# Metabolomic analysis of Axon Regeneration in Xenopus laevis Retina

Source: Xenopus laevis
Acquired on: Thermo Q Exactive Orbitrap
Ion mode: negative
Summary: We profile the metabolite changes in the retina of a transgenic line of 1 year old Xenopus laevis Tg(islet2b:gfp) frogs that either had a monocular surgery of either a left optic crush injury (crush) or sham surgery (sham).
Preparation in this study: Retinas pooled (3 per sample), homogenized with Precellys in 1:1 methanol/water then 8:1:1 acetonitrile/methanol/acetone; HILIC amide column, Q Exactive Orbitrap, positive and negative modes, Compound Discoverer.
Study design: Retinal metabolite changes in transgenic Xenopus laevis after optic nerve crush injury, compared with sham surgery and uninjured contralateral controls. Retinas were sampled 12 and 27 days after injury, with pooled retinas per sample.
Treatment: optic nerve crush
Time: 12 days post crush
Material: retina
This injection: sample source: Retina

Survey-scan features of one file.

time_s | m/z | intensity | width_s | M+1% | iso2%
241 | 189.857 | 1.6e4 | 6 | - | -
241 | 129.975 | 1.3e4 | 4 | - | -
241 | 196.047 | 1.2e4 | 22 | - | -
241 | 267.074 | 7.4e3 | 6 | - | -
241 | 384.936 | 6.9e3 | 6 | - | -
241 | 264.935 | 6.8e3 | 10 | - | -
241 | 132.869 | 6.6e3 | 5 | - | -
241 | 196.946 | 5.7e3 | 5 | - | -
241 | 325.108 | 4.3e3 | 10 | - | -
241 | 184.019 | 3.8e3 | 28 | - | -
241 | 191.931 | 3.7e3 | 10 | - | -
241 | 260.039 | 3.2e3 | 10 | - | -
241 | 258.916 | 3.2e3 | 12 | - | -
241 | 387.078 | 3.1e3 | 9 | - | -
241 | 452.923 | 2.8e3 | 7 | - | -
241 | 187.100 | 2.8e3 | 7 | - | -
242 | 68.994 | 3.3e4 | 9 | - | -
242 | 629.321 | 3.6e3 | 29 | - | -
242 | 680.319 | 3.3e3 | 37 | - | -
244 | 187.860 | 2.4e4 | 6 | - | -
244 | 332.123 | 2.9e3 | 14 | - | -
245 | 158.846 | 2.2e4 | 7 | - | -
247 | 196.811 | 2.2e4 | 8 | - | -
248 | 84.008 | 5.8e3 | 12 | - | -
249 | 187.860 | 6.4e4 | 7 | - | -
249 | 144.991 | 4.7e4 | 28 | - | -
249 | 186.001 | 4.3e4 | 13 | - | -
249 | 189.857 | 4.1e4 | 7 | - | -
249 | 68.994 | 3.6e4 | 4 | - | -
249 | 157.871 | 3.2e4 | 13 | - | -
249 | 135.970 | 2.9e4 | 7 | - | -
249 | 156.056 | 2.3e4 | 8 | - | -
249 | 90.999 | 1.1e4 | 4 | - | -
249 | 185.865 | 5.5e3 | 7 | - | -
249 | 172.067 | 5.1e3 | 13 | - | -
249 | 213.802 | 4.8e3 | 5 | - | -
249 | 211.805 | 4.8e3 | 5 | - | -
249 | 172.098 | 3.6e3 | 8 | - | -
249 | 215.799 | 3.2e3 | 4 | - | -
249 | 302.091 | 3.0e3 | 6 | - | -
